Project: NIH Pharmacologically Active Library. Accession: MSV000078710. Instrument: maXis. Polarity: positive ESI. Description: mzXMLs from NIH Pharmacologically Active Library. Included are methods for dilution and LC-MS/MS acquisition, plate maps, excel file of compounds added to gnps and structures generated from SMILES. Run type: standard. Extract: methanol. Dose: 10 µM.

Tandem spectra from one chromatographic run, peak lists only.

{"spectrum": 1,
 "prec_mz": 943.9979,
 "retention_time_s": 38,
 "mz": [257.108, 407.877, 473.707, 498.507, 508.502, 520.887, 637.170, 681.441, 684.635, 788.977, 798.650, 805.781, 842.726, 863.537, 939.150, 943.986],
 "intensity": [15, 11, 21, 23, 24, 19, 19, 9, 7, 13, 14, 17, 11, 9, 5, 100]}

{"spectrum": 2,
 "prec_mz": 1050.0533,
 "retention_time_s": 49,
 "mz": [114.101, 129.003, 129.054, 130.158, 413.734, 470.235, 525.786, 596.508, 644.870, 723.654, 731.686, 733.928, 742.808, 790.017, 805.922, 825.367, 878.061, 903.945, 908.996, 1003.988, 1005.906, 1026.940, 1034.704],
 "intensity": [47, 47, 100, 52, 14, 17, 34, 28, 38, 42, 33, 24, 31, 28, 33, 27, 20, 35, 38, 23, 38, 28, 18]}

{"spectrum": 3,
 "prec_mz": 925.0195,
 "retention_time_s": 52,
 "mz": [229.927, 247.937, 250.914, 321.926, 322.929, 341.937, 342.921, 361.940, 431.954, 453.956, 454.916, 543.962, 545.958, 546.945, 563.965, 565.961, 566.948, 567.948, 635.957, 657.958, 677.969, 678.969, 720.836, 789.989, 790.998, 922.013, 922.177, 923.013],
 "intensity": [2, 5, 3, 5, 2, 3, 2, 2, 3, 7, 3, 2, 2, 2, 3, 9, 2, 3, 3, 3, 11, 5, 2, 12, 5, 100, 2, 35]}

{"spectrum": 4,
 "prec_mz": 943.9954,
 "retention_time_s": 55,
 "mz": [247.936, 250.176, 446.002, 475.003, 490.738, 499.569, 502.844, 545.960, 557.733, 560.792, 569.716, 588.220, 608.733, 623.638, 657.495, 673.003, 678.959, 681.815, 753.450, 782.210, 789.972, 825.670, 832.725, 858.858, 901.965, 902.013, 922.010, 943.991],
 "intensity": [18, 13, 14, 16, 10, 10, 14, 18, 8, 9, 11, 16, 10, 16, 9, 6, 17, 21, 11, 9, 9, 11, 12, 10, 10, 14, 15, 100]}

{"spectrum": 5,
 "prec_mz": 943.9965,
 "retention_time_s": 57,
 "mz": [107.968, 256.126, 340.149, 351.015, 424.466, 429.781, 438.789, 451.246, 489.782, 490.104, 497.774, 545.914, 593.382, 613.771, 660.684, 737.426, 767.617, 770.006, 778.091, 784.305, 821.541, 827.673, 837.090, 921.998, 927.366, 929.750, 932.513, 943.992],
 "intensity": [16, 14, 9, 11, 21, 15, 17, 13, 10, 2, 12, 10, 29, 17, 12, 11, 19, 14, 9, 7, 8, 18, 12, 15, 5, 6, 6, 100]}

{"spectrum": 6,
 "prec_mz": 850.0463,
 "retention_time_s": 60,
 "mz": [87.042, 262.946, 359.957, 360.909, 378.771, 414.828, 432.098, 433.830, 471.945, 471.980, 478.810, 515.974, 523.939, 543.965, 546.183, 563.968, 666.770, 675.959, 675.992, 698.914, 765.682, 789.832, 807.988, 808.744, 808.947, 809.023, 810.987, 813.216],
 "intensity": [22, 50, 39, 32, 39, 34, 40, 34, 35, 41, 28, 25, 31, 31, 28, 24, 30, 70, 42, 43, 15, 31, 100, 24, 28, 94, 28, 20]}

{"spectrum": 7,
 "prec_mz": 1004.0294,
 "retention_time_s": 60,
 "mz": [226.949, 301.215, 317.090, 368.320, 463.933, 535.791, 579.463, 677.948, 687.820, 735.093, 737.685, 753.751, 822.893, 829.982, 868.990, 877.990, 881.969, 893.932, 919.316, 943.467, 943.983, 944.959, 945.038, 949.044, 957.918, 964.818],
 "intensity": [30, 17, 23, 24, 34, 5, 13, 28, 25, 30, 24, 23, 8, 31, 21, 25, 17, 15, 27, 21, 100, 31, 9, 20, 12, 15]}

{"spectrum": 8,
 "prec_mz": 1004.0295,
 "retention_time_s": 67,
 "mz": [492.985, 547.547, 554.762, 604.253, 611.747, 691.652, 789.967, 943.990, 944.997, 945.094, 945.737, 945.969],
 "intensity": [46, 44, 39, 31, 19, 33, 29, 100, 30, 31, 27, 14]}

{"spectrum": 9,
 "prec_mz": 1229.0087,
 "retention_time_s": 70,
 "mz": [199.893, 209.958, 307.262, 309.264, 329.959, 536.937, 549.379, 617.692, 642.945, 757.865, 760.920, 760.997, 798.807, 861.900, 873.961, 943.943, 964.993, 984.985, 984.997, 1024.378, 1050.937, 1087.775, 1096.945, 1096.991, 1097.051, 1229.011],
 "intensity": [18, 30, 37, 48, 24, 26, 12, 33, 32, 18, 9, 15, 52, 11, 32, 54, 40, 25, 33, 53, 32, 27, 30, 25, 32, 100]}

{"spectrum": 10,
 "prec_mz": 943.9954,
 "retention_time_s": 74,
 "mz": [107.966, 298.870, 301.194, 386.973, 391.807, 443.479, 474.946, 492.742, 559.689, 593.823, 631.680, 657.980, 666.533, 687.433, 758.364, 791.180, 792.127, 810.012, 892.914, 894.967, 943.984],
 "intensity": [20, 23, 17, 6, 12, 28, 18, 9, 17, 5, 13, 18, 17, 19, 12, 17, 10, 16, 15, 16, 100]}

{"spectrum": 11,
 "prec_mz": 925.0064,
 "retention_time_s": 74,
 "mz": [153.988, 170.946, 216.962, 236.958, 256.978, 321.933, 331.990, 342.916, 391.929, 403.959, 433.952, 453.949, 454.007, 525.966, 545.959, 565.958, 675.961, 676.969, 677.980, 678.955, 789.987, 790.078, 790.997, 792.087, 813.147, 922.009, 922.158, 923.010],
 "intensity": [2, 2, 2, 3, 3, 4, 2, 2, 2, 2, 3, 6, 2, 2, 3, 3, 2, 2, 16, 5, 15, 2, 4, 2, 2, 100, 3, 30]}

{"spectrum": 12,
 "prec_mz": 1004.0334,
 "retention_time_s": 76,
 "mz": [278.024, 280.229, 413.256, 476.878, 508.779, 613.765, 662.644, 662.854, 700.451, 719.734, 776.552, 943.935, 944.006, 944.151, 944.987, 945.184, 946.083],
 "intensity": [31, 23, 5, 11, 28, 16, 17, 20, 27, 14, 25, 19, 100, 15, 16, 14, 8]}

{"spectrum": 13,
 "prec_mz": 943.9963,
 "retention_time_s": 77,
 "mz": [237.070, 315.211, 330.241, 330.965, 358.392, 395.994, 420.828, 432.479, 442.474, 464.756, 469.307, 479.995, 527.731, 550.723, 568.747, 580.061, 682.427, 699.661, 755.708, 791.370, 839.359, 895.967, 901.970, 902.024, 924.113, 929.700, 943.994],
 "intensity": [7, 9, 12, 7, 14, 3, 15, 14, 19, 8, 13, 10, 9, 19, 12, 8, 13, 11, 5, 3, 9, 8, 9, 9, 5, 6, 100]}

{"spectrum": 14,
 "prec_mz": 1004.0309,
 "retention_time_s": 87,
 "mz": [154.112, 187.058, 325.211, 333.843, 470.955, 490.429, 501.836, 507.379, 510.869, 590.433, 646.715, 699.714, 735.945, 748.993, 764.377, 772.825, 789.988, 809.542, 828.766, 859.605, 943.943, 944.003, 944.984, 945.037, 946.011, 962.019, 962.309, 987.820],
 "intensity": [51, 22, 32, 19, 36, 23, 60, 40, 27, 15, 27, 22, 46, 26, 21, 18, 31, 48, 33, 38, 30, 100, 32, 26, 37, 18, 20, 19]}

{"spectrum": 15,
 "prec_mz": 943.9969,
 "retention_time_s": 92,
 "mz": [107.964, 222.150, 386.468, 395.480, 396.862, 407.825, 467.240, 495.994, 524.522, 526.785, 552.747, 565.974, 600.818, 603.470, 604.762, 626.444, 658.287, 674.719, 692.128, 724.693, 724.929, 769.923, 775.816, 838.605, 854.972, 902.025, 926.603, 941.035],
 "intensity": [71, 52, 100, 33, 44, 69, 67, 44, 37, 79, 42, 92, 62, 63, 92, 48, 37, 65, 75, 52, 50, 48, 62, 85, 92, 52, 29, 52]}

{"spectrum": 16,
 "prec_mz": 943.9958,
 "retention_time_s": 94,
 "mz": [48.077, 103.122, 242.870, 299.022, 350.911, 367.286, 508.492, 531.102, 576.549, 602.742, 603.886, 614.832, 759.039, 768.483, 783.758, 783.842, 790.017, 835.933, 877.648, 902.025, 942.037, 943.988],
 "intensity": [2, 22, 13, 18, 8, 17, 20, 10, 9, 11, 11, 8, 10, 14, 11, 14, 11, 14, 17, 20, 8, 100]}

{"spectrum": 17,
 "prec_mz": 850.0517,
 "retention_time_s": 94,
 "mz": [135.007, 263.094, 298.138, 305.966, 321.929, 331.215, 339.943, 355.080, 359.953, 388.815, 409.676, 443.299, 468.855, 472.936, 542.872, 543.957, 545.202, 565.387, 567.604, 626.818, 640.702, 655.929, 713.124, 781.459, 805.300, 808.000, 808.988, 811.520],
 "intensity": [23, 19, 22, 19, 21, 23, 20, 20, 18, 24, 19, 18, 20, 21, 19, 17, 21, 20, 20, 18, 17, 18, 22, 24, 21, 100, 18, 18]}

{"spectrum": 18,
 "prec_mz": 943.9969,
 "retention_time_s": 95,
 "mz": [260.894, 335.186, 381.145, 387.439, 395.753, 424.478, 444.066, 483.122, 498.506, 505.709, 510.594, 514.754, 525.959, 581.597, 595.308, 627.954, 643.783, 691.850, 718.155, 751.812, 789.994, 840.306, 875.603, 922.010, 926.596, 928.712, 939.851, 943.996],
 "intensity": [24, 27, 28, 45, 34, 26, 21, 24, 25, 23, 31, 15, 28, 31, 26, 37, 28, 26, 24, 33, 37, 20, 24, 15, 18, 21, 16, 100]}

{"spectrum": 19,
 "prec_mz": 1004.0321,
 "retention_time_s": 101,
 "mz": [208.950, 343.228, 496.868, 547.770, 565.657, 565.950, 621.815, 621.909, 648.483, 662.916, 667.911, 695.724, 698.825, 735.627, 777.003, 779.707, 840.923, 853.395, 905.303, 917.030, 924.991, 943.978, 944.035, 944.983, 946.005, 949.350, 972.176, 1001.183],
 "intensity": [16, 29, 19, 28, 15, 26, 17, 23, 27, 18, 23, 23, 22, 31, 8, 24, 12, 16, 8, 10, 19, 100, 30, 12, 25, 21, 15, 12]}

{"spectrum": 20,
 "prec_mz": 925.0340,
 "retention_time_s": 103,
 "mz": [64.999, 93.016, 166.028, 175.988, 247.936, 259.936, 291.940, 319.934, 320.919, 321.925, 341.936, 342.923, 400.761, 412.943, 433.940, 453.951, 454.941, 545.955, 565.959, 566.961, 657.960, 677.975, 678.982, 789.988, 790.993, 922.009, 923.017, 923.126],
 "intensity": [3, 2, 3, 2, 3, 3, 3, 3, 2, 4, 6, 3, 2, 2, 4, 4, 4, 4, 6, 3, 3, 15, 3, 15, 5, 100, 38, 3]}

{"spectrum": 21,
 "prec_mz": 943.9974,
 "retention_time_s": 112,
 "mz": [133.982, 175.038, 288.938, 314.900, 315.345, 379.255, 526.812, 550.760, 565.974, 630.260, 670.975, 679.000, 689.595, 710.956, 749.063, 773.981, 775.089, 899.891, 903.046, 905.009, 905.309, 921.991, 942.225, 943.992],
 "intensity": [15, 33, 4, 7, 9, 9, 22, 12, 17, 8, 13, 8, 12, 6, 12, 13, 15, 5, 4, 3, 4, 5, 12, 100]}

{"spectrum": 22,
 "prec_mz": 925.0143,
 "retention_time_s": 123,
 "mz": [166.029, 175.988, 245.933, 246.912, 247.929, 250.916, 319.934, 321.928, 324.932, 341.933, 342.951, 348.974, 411.933, 433.949, 453.956, 545.952, 547.053, 565.958, 566.943, 655.968, 657.975, 677.980, 678.973, 789.989, 790.987, 807.998, 922.011, 923.010],
 "intensity": [2, 3, 3, 3, 2, 3, 4, 7, 2, 4, 3, 3, 3, 7, 7, 4, 3, 4, 4, 3, 4, 14, 2, 13, 4, 3, 100, 30]}

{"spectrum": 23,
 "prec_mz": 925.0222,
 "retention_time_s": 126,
 "mz": [229.919, 232.879, 237.971, 247.935, 265.002, 302.937, 321.926, 431.929, 433.943, 453.946, 454.931, 545.942, 563.973, 565.959, 566.954, 657.968, 675.974, 677.983, 678.979, 737.831, 789.991, 790.982, 921.610, 922.010, 922.241, 922.882, 923.019, 925.036],
 "intensity": [3, 2, 2, 3, 2, 2, 7, 2, 3, 6, 2, 3, 2, 7, 3, 4, 3, 11, 3, 3, 15, 4, 3, 100, 2, 3, 30, 3]}

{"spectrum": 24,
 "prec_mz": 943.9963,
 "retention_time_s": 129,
 "mz": [397.854, 502.946, 507.483, 551.779, 561.419, 564.848, 587.096, 602.697, 604.727, 626.698, 636.838, 658.950, 669.646, 673.664, 675.044, 677.989, 693.646, 713.618, 722.541, 723.702, 736.874, 797.620, 804.871, 883.916, 895.455, 923.001, 941.633, 943.993],
 "intensity": [12, 12, 15, 12, 9, 10, 13, 10, 13, 8, 11, 9, 8, 12, 9, 11, 12, 12, 13, 9, 15, 8, 14, 8, 9, 11, 12, 100]}

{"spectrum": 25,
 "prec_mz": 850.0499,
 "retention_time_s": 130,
 "mz": [137.131, 163.063, 254.968, 267.015, 299.924, 319.928, 451.956, 466.182, 489.922, 513.116, 513.941, 543.966, 583.956, 583.989, 637.843, 655.970, 675.942, 675.962, 675.986, 681.674, 696.974, 699.798, 774.558, 808.003, 808.986, 809.032, 809.072, 810.029],
 "intensity": [11, 25, 28, 20, 25, 33, 27, 13, 31, 22, 28, 24, 21, 20, 23, 47, 29, 21, 18, 30, 28, 23, 23, 100, 32, 26, 33, 26]}

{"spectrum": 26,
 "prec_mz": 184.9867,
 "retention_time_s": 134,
 "mz": [97.967, 98.962, 100.955, 102.976, 116.974, 126.963, 174.969],
 "intensity": [100, 91, 36, 37, 36, 49, 45]}

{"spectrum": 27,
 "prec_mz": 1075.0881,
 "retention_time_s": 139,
 "mz": [151.149, 154.050, 154.098, 155.104, 156.027, 156.097, 157.048, 157.086, 159.063, 159.095, 226.970, 255.897, 585.293, 805.622, 843.973, 863.747, 878.514, 882.016, 943.979, 944.952, 1071.061],
 "intensity": [14, 26, 100, 36, 25, 33, 35, 81, 49, 10, 25, 25, 15, 12, 22, 28, 26, 33, 20, 29, 31]}

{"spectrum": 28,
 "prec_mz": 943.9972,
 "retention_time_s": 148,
 "mz": [84.011, 107.968, 123.924, 451.466, 462.981, 498.497, 503.844, 557.384, 565.671, 655.205, 659.083, 671.826, 677.979, 678.995, 688.117, 703.800, 728.959, 736.782, 741.007, 804.402, 812.630, 943.987],
 "intensity": [13, 23, 26, 9, 12, 29, 31, 10, 5, 9, 29, 18, 11, 19, 13, 16, 15, 21, 13, 29, 13, 100]}

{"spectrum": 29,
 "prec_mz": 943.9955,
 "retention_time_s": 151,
 "mz": [135.007, 199.089, 229.001, 305.203, 402.856, 412.901, 413.277, 431.809, 442.482, 466.878, 497.174, 541.120, 587.665, 655.950, 670.836, 708.709, 737.928, 750.007, 790.996, 798.137, 902.013, 905.914, 909.416, 921.997, 924.168, 944.000],
 "intensity": [31, 21, 17, 15, 25, 21, 15, 17, 20, 30, 7, 28, 24, 10, 17, 19, 20, 15, 17, 31, 17, 19, 10, 6, 7, 100]}

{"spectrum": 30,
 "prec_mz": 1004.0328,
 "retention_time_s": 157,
 "mz": [133.982, 135.971, 489.482, 550.704, 555.783, 598.804, 604.100, 632.696, 690.018, 715.789, 748.846, 765.263, 775.444, 789.988, 806.277, 829.947, 858.554, 863.974, 882.175, 922.015, 943.947, 943.957, 943.998, 944.591, 944.958, 945.992, 947.082, 948.007],
 "intensity": [20, 12, 29, 15, 27, 17, 10, 12, 15, 15, 28, 13, 15, 23, 15, 13, 13, 20, 16, 18, 37, 34, 100, 11, 20, 20, 28, 9]}

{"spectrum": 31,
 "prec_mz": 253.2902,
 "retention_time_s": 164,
 "mz": [119.089, 120.027, 130.931, 138.967, 156.916, 156.978, 164.937, 165.070, 166.841, 168.917, 198.931, 216.944, 223.133, 234.951],
 "intensity": [59, 46, 47, 52, 26, 29, 28, 49, 47, 28, 22, 46, 52, 100]}

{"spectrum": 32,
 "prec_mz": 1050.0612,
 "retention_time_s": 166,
 "mz": [124.999, 129.055, 208.866, 288.110, 384.014, 454.897, 604.022, 621.859, 629.251, 654.197, 658.960, 660.739, 676.026, 802.794, 843.577, 847.353, 851.721, 899.772, 920.794, 921.779, 944.022, 945.007, 958.940, 998.621, 1005.962, 1027.016],
 "intensity": [51, 100, 46, 47, 43, 45, 18, 33, 33, 56, 34, 32, 33, 29, 5, 34, 30, 39, 44, 22, 36, 24, 25, 33, 30, 17]}

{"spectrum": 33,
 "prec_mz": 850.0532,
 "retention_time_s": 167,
 "mz": [133.984, 175.997, 187.867, 210.966, 221.945, 227.915, 238.956, 336.043, 348.978, 429.199, 451.977, 471.975, 482.991, 488.826, 533.158, 543.966, 550.793, 552.045, 563.958, 564.956, 623.086, 642.667, 675.944, 676.011, 693.987, 718.902, 808.008, 809.043],
 "intensity": [13, 15, 10, 17, 15, 13, 10, 23, 13, 14, 17, 10, 13, 17, 23, 14, 10, 25, 20, 17, 12, 14, 15, 14, 14, 19, 100, 12]}

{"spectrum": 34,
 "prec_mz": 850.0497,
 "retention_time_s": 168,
 "mz": [114.127, 175.995, 242.938, 292.998, 482.130, 485.163, 485.588, 523.934, 565.013, 567.808, 572.775, 583.936, 586.970, 675.961, 676.004, 676.751, 695.960, 707.099, 735.222, 738.279, 752.052, 802.851, 807.849, 807.995, 808.257, 808.997, 809.638, 811.014],
 "intensity": [19, 35, 32, 32, 22, 9, 14, 24, 28, 15, 24, 23, 24, 25, 17, 14, 29, 26, 20, 22, 22, 20, 33, 100, 23, 34, 12, 22]}

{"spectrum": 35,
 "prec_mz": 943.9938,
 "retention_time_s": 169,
 "mz": [147.003, 157.016, 434.908, 451.458, 454.805, 491.003, 498.502, 499.885, 507.514, 520.696, 536.464, 545.918, 556.760, 565.974, 574.701, 653.455, 690.783, 759.433, 779.718, 835.059, 863.630, 870.334, 901.971, 902.169, 916.971, 921.974, 943.997, 944.005],
 "intensity": [29, 24, 19, 31, 26, 33, 37, 25, 24, 19, 32, 22, 31, 20, 19, 21, 19, 22, 21, 22, 19, 28, 29, 24, 31, 25, 100, 60]}

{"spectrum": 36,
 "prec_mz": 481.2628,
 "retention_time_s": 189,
 "mz": [136.912, 187.139, 218.905, 228.899, 239.985, 240.941, 261.013, 281.122, 282.332, 290.815, 291.236, 295.190, 324.232, 341.243, 370.746, 405.252, 405.765, 421.339, 481.263],
 "intensity": [11, 12, 11, 12, 14, 16, 18, 11, 10, 8, 11, 15, 7, 4, 4, 14, 12, 7, 100]}

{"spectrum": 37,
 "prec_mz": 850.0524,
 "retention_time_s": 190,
 "mz": [132.998, 154.995, 221.083, 362.973, 402.125, 416.914, 472.866, 499.907, 563.774, 564.962, 570.091, 623.841, 655.705, 655.955, 657.000, 666.718, 675.978, 675.987, 691.813, 693.992, 722.696, 727.680, 806.458, 808.001, 808.104, 808.988, 809.009, 811.377],
 "intensity": [17, 28, 22, 16, 29, 24, 24, 16, 17, 21, 18, 20, 20, 25, 26, 22, 25, 19, 22, 17, 18, 24, 25, 100, 20, 21, 17, 23]}

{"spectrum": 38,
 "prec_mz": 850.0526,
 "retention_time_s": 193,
 "mz": [215.064, 306.944, 380.120, 422.516, 462.977, 495.958, 507.940, 523.970, 534.754, 563.962, 583.970, 651.252, 651.436, 655.949, 672.698, 673.426, 675.986, 676.984, 694.401, 698.787, 733.086, 805.057, 807.837, 808.001, 808.995, 809.983, 811.536, 850.055],
 "intensity": [27, 22, 32, 35, 19, 25, 29, 37, 19, 34, 28, 25, 22, 32, 18, 35, 45, 12, 18, 24, 34, 33, 27, 100, 34, 23, 27, 18]}

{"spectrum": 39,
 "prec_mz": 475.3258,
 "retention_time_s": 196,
 "mz": [81.074, 150.006, 163.112, 164.046, 187.142, 203.051, 248.112, 254.863, 274.755, 288.160, 296.881, 313.020, 315.013, 334.719, 351.768, 352.063, 395.487, 418.903, 425.106, 441.720, 454.987, 457.295, 473.299, 475.320],
 "intensity": [17, 6, 9, 13, 14, 18, 11, 9, 8, 12, 12, 10, 6, 20, 13, 4, 18, 10, 10, 6, 16, 15, 9, 100]}

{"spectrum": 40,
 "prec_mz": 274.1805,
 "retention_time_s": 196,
 "mz": [61.050, 69.909, 93.066, 143.046, 155.077, 168.080, 170.100, 171.102, 171.121, 172.114, 173.881, 180.921, 184.115, 185.121, 186.130, 188.129, 193.047, 198.129, 198.926, 200.107, 215.123, 216.945, 223.131, 234.952, 251.099, 252.982, 254.161, 274.183],
 "intensity": [14, 19, 13, 17, 16, 13, 16, 23, 9, 12, 10, 12, 29, 28, 22, 12, 14, 17, 11, 13, 17, 20, 10, 17, 12, 14, 14, 100]}

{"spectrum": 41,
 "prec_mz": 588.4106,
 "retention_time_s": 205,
 "mz": [133.977, 162.995, 164.919, 235.889, 247.930, 253.080, 289.883, 302.099, 302.875, 318.886, 320.095, 329.038, 343.999, 355.110, 360.259, 389.808, 395.974, 400.853, 402.173, 429.215, 430.841, 490.918, 495.932, 548.632, 570.398, 588.412],
 "intensity": [13, 10, 9, 18, 23, 15, 12, 11, 10, 17, 9, 12, 8, 15, 10, 16, 19, 13, 5, 12, 16, 7, 8, 10, 13, 100]}

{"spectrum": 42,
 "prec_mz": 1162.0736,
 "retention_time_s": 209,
 "mz": [107.970, 123.066, 181.046, 187.965, 239.991, 241.072, 242.076, 279.074, 410.816, 534.745, 542.190, 594.905, 717.696, 719.110, 749.974, 765.731, 768.664, 815.851, 842.349, 866.527, 895.914, 922.027, 926.111, 942.366, 945.001, 1066.702, 1085.380, 1097.419],
 "intensity": [19, 25, 36, 21, 22, 100, 74, 13, 16, 11, 13, 10, 13, 16, 13, 10, 13, 12, 10, 13, 15, 13, 11, 17, 11, 14, 11, 12]}

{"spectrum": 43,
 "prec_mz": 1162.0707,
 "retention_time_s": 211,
 "mz": [47.937, 63.946, 181.044, 223.279, 237.187, 239.097, 241.022, 241.068, 241.751, 242.070, 412.124, 531.289, 674.056, 679.846, 739.697, 746.701, 804.932, 836.663, 851.791, 873.266, 922.017, 922.087, 943.999, 944.040, 944.939, 955.929, 1032.425, 1119.564],
 "intensity": [16, 12, 20, 11, 16, 10, 12, 100, 9, 22, 15, 14, 8, 8, 9, 10, 16, 12, 9, 10, 10, 8, 10, 24, 9, 11, 8, 10]}

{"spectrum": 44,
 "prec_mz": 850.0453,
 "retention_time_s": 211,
 "mz": [165.927, 171.087, 224.091, 227.930, 234.970, 252.960, 328.966, 334.880, 337.946, 359.976, 402.824, 431.954, 523.328, 543.493, 552.246, 563.946, 610.958, 613.120, 647.084, 653.144, 675.975, 695.981, 758.396, 808.008, 808.974, 809.011, 809.988, 843.649],
 "intensity": [25, 21, 28, 29, 24, 19, 28, 21, 24, 21, 23, 23, 29, 39, 19, 29, 19, 23, 20, 38, 21, 21, 21, 100, 23, 27, 25, 25]}

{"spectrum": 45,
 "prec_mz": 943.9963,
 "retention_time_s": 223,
 "mz": [107.961, 243.935, 307.000, 367.835, 452.782, 468.966, 517.141, 541.278, 583.220, 590.767, 611.904, 657.893, 663.752, 672.673, 673.674, 674.563, 696.811, 706.919, 730.680, 795.778, 833.661, 943.990],
 "intensity": [39, 34, 45, 35, 41, 47, 31, 54, 42, 35, 14, 32, 35, 16, 45, 34, 37, 39, 35, 13, 42, 100]}

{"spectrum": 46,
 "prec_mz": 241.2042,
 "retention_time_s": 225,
 "mz": [48.905, 48.951, 75.973, 93.068, 95.085, 123.048, 123.116, 131.086, 132.920, 139.110, 140.142, 146.964, 148.103, 184.129, 185.927, 186.125, 192.086, 195.068, 197.122, 207.127],
 "intensity": [11, 8, 30, 30, 34, 37, 100, 30, 11, 28, 42, 30, 11, 24, 40, 24, 35, 35, 29, 42]}

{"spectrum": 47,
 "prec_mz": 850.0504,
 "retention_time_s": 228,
 "mz": [189.047, 279.932, 284.812, 305.134, 314.833, 359.938, 431.957, 438.951, 451.939, 475.445, 476.860, 481.998, 534.906, 537.131, 563.963, 577.729, 592.790, 624.736, 635.969, 645.799, 675.967, 695.975, 717.962, 777.362, 806.859, 807.993, 808.996, 809.962],
 "intensity": [29, 26, 20, 15, 24, 22, 13, 23, 23, 15, 14, 22, 11, 27, 22, 32, 20, 34, 18, 15, 17, 18, 29, 29, 25, 100, 28, 20]}

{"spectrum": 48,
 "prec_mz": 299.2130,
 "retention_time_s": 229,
 "mz": [51.054, 103.122, 128.050, 137.939, 143.954, 170.101, 171.105, 172.124, 181.087, 183.123, 184.113, 185.125, 186.121, 190.901, 196.115, 198.126, 199.072, 199.134, 212.103, 212.145, 224.143, 226.163, 227.123, 240.181, 254.191, 255.190, 267.158, 299.210],
 "intensity": [31, 19, 20, 19, 19, 21, 18, 18, 28, 23, 38, 59, 41, 23, 21, 81, 18, 18, 20, 34, 27, 39, 22, 28, 65, 26, 19, 100]}

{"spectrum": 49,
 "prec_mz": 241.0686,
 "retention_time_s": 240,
 "mz": [109.143, 114.962, 120.986, 130.060, 132.081, 134.942, 136.938, 154.060, 159.072, 167.075, 168.075, 173.071, 182.099, 183.096, 195.101, 196.120, 197.083, 197.113, 198.131, 200.098, 210.119, 211.130, 211.926, 236.893],
 "intensity": [48, 27, 37, 30, 42, 66, 32, 29, 16, 36, 35, 46, 34, 18, 33, 100, 41, 61, 60, 9, 24, 36, 18, 44]}

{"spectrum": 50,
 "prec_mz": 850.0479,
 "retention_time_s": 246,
 "mz": [144.847, 170.076, 195.041, 244.946, 298.912, 319.918, 339.940, 349.860, 360.943, 432.943, 451.940, 480.899, 481.501, 484.090, 521.186, 533.352, 543.939, 564.966, 565.917, 583.936, 605.266, 605.746, 675.975, 693.993, 709.398, 807.927, 808.018, 808.988],
 "intensity": [20, 22, 22, 24, 27, 20, 20, 30, 32, 24, 21, 37, 30, 35, 43, 20, 32, 18, 23, 24, 29, 26, 28, 20, 22, 30, 100, 24]}

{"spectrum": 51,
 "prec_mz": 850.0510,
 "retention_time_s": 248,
 "mz": [248.900, 256.968, 258.905, 264.158, 299.930, 330.361, 342.373, 354.953, 435.938, 451.966, 501.684, 501.863, 503.049, 514.127, 532.782, 534.152, 543.921, 563.997, 607.231, 626.703, 655.140, 675.991, 719.981, 808.005, 808.116, 808.985, 810.007, 838.848],
 "intensity": [19, 20, 23, 22, 23, 18, 26, 22, 20, 20, 20, 22, 21, 22, 22, 20, 22, 20, 29, 21, 19, 23, 27, 100, 19, 27, 20, 24]}
